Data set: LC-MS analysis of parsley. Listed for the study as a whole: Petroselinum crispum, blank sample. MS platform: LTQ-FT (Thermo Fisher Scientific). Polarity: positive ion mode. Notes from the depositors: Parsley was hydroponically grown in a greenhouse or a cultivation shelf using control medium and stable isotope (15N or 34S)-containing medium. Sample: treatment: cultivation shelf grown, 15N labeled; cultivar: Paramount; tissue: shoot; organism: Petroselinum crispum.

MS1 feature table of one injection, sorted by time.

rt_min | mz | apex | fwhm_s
45.07 | 751.773 | 3.6e4 | 63
45.07 | 921.474 | 3.6e4 | 28
45.07 | 1083.342 | 3.5e4 | 15
45.07 | 525.070 | 3.5e4 | 26
45.10 | 1353.394 | 1.0e5 | 19
45.10 | 994.205 | 9.8e4 | 17
45.10 | 561.196 | 7.7e4 | 63
45.10 | 1411.437 | 7.2e4 | 15
45.10 | 481.134 | 5.8e4 | 63
45.10 | 979.249 | 5.6e4 | 13
45.10 | 595.187 | 5.3e4 | 17
45.10 | 1247.389 | 5.2e4 | 15
45.10 | 394.932 | 5.1e4 | 33
45.10 | 721.208 | 4.9e4 | 19
45.10 | 577.177 | 4.1e4 | 19
45.10 | 481.779 | 3.9e4 | 67
45.13 | 631.208 | 1.3e5 | 17
45.13 | 965.253 | 5.8e4 | 18
45.13 | 1137.296 | 5.7e4 | 16
45.13 | 963.276 | 4.6e4 | 18
45.13 | 483.723 | 4.0e4 | 67
45.13 | 395.098 | 3.6e4 | 17
45.13 | 520.716 | 3.4e4 | 63
45.16 | 509.106 | 1.3e5 | 22
45.16 | 552.907 | 1.0e5 | 20
45.16 | 517.211 | 6.8e4 | 24
45.16 | 493.132 | 6.6e4 | 22
45.16 | 502.644 | 6.5e4 | 20
45.16 | 1127.637 | 6.2e4 | 57
45.16 | 425.316 | 3.6e4 | 40
45.19 | 1124.112 | 6.9e4 | 57
45.19 | 668.273 | 4.1e4 | 14
45.19 | 1139.413 | 3.6e4 | 9
45.19 | 502.652 | 3.5e4 | 18
45.22 | 615.794 | 3.5e4 | 55
45.25 | 1122.358 | 5.9e4 | 58
45.28 | 566.127 | 4.6e4 | 18
45.28 | 1171.354 | 3.8e4 | 18
45.31 | 415.160 | 4.4e4 | 10
45.34 | 691.086 | 7.1e4 | 15
45.34 | 1130.193 | 5.2e4 | 29
45.36 | 113.033 | 5.2e4 | 10
45.36 | 1129.364 | 3.7e4 | 30
45.36 | 425.305 | 3.5e4 | 46
45.39 | 565.007 | 3.5e4 | 8
45.39 | 368.596 | 3.4e4 | 18
45.42 | 614.316 | 1.1e5 | 20
45.42 | 1129.186 | 7.0e4 | 29
45.42 | 502.621 | 5.2e4 | 15
45.42 | 502.613 | 4.7e4 | 10
45.42 | 394.920 | 4.7e4 | 15
45.42 | 789.823 | 4.6e4 | 30
45.42 | 921.454 | 3.4e4 | 27
45.42 | 483.073 | 3.4e4 | 65
45.44 | 566.173 | 8.8e4 | 18
45.44 | 1411.382 | 6.2e4 | 23
45.44 | 552.878 | 5.4e4 | 11
45.44 | 433.113 | 4.7e4 | 8
45.44 | 614.306 | 4.6e4 | 11
45.44 | 502.607 | 4.2e4 | 11
45.47 | 113.033 | 5.6e4 | 17
45.47 | 845.078 | 3.9e4 | 61
45.47 | 565.299 | 3.5e4 | 20
45.50 | 614.329 | 1.0e5 | 7
45.50 | 552.898 | 9.9e4 | 25
45.50 | 502.635 | 6.7e4 | 15
45.50 | 789.837 | 5.4e4 | 20
45.50 | 1382.174 | 4.9e4 | 16
45.50 | 671.255 | 4.2e4 | 11
45.53 | 552.909 | 6.9e4 | 17
45.53 | 502.646 | 5.1e4 | 17
45.53 | 1105.755 | 4.4e4 | 16
45.53 | 566.130 | 3.9e4 | 32
45.55 | 691.101 | 9.3e4 | 23
45.55 | 394.924 | 5.0e4 | 22
45.58 | 552.887 | 9.4e4 | 17
45.58 | 1411.883 | 8.2e4 | 23
45.58 | 502.627 | 6.3e4 | 17
45.58 | 857.304 | 5.2e4 | 15
45.61 | 699.381 | 4.6e4 | 20
45.64 | 717.293 | 3.6e4 | 12
45.64 | 475.218 | 3.5e4 | 10
45.67 | 981.326 | 6.2e4 | 14
45.70 | 371.207 | 8.5e4 | 14
45.70 | 691.126 | 7.3e4 | 19
45.70 | 1382.197 | 4.2e4 | 22
45.72 | 614.292 | 5.0e4 | 5
45.72 | 552.866 | 4.6e4 | 7
45.72 | 614.307 | 4.2e4 | 10
45.72 | 691.075 | 3.9e4 | 10
45.72 | 502.607 | 3.7e4 | 7
45.75 | 611.234 | 6.6e4 | 17
45.75 | 614.320 | 6.2e4 | 10
45.75 | 671.256 | 4.2e4 | 14
45.78 | 609.219 | 3.9e4 | 17
45.81 | 857.273 | 5.6e4 | 15
45.81 | 691.113 | 4.7e4 | 7
45.84 | 552.908 | 6.0e4 | 30
45.84 | 853.242 | 4.9e4 | 12
45.84 | 903.222 | 4.5e4 | 15
